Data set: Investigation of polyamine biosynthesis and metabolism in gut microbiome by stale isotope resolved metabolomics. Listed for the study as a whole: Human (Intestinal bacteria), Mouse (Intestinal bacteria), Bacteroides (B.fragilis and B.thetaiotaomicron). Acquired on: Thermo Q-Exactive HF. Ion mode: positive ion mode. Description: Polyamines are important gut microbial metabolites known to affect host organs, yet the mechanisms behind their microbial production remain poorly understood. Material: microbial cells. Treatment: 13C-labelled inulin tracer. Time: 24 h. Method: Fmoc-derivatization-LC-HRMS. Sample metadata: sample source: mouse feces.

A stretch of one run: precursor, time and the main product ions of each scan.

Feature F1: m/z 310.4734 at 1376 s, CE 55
**++++ over 50%** 266.127; 177.593; 73.544; 74.306; 192.373; 83.353; 67.169; 67.503; 68.186; 51.177

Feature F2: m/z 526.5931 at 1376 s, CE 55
**++++ over 50%** 289.907; 140.869; 313.322; 194.099; 128.937; 346.094

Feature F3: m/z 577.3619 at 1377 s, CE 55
**++++ over 50%** 475.941; 76.341; 51.184; 77.219; 89.195; 79.637; 55.920; 149.187; 63.857; 136.464; 58.759

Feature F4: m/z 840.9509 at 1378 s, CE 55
**++++ over 50%** 238.846; 507.117; 126.051; 189.148

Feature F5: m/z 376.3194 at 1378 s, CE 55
**++++ over 50%** 359.149; 283.728; 74.910; 147.980; 78.944

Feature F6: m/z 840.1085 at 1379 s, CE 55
**++++ over 50%** 393.566; 477.518; 240.621; 422.761; 102.947; 96.652

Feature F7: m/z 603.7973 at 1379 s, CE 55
**++++ over 50%** 521.245; 93.904; 458.471; 64.069; 90.076; 135.912; 129.008

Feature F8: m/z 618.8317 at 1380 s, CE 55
**++++ over 50%** 97.044; 145.843; 237.932; 67.029

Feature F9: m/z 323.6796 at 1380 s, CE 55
**++++ over 50%** 189.243; 54.132

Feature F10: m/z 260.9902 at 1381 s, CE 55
**++++ over 50%** 179.912; 78.308; 142.002; 96.247; 84.685; 57.440

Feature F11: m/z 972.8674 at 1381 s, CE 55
**++++ over 50%** 88.457; 459.750; 169.357; 139.763; 82.590

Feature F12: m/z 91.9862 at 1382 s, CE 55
**++++ over 50%** 85.017; 86.895; 76.091; 76.095; 73.021; 56.059; 56.029
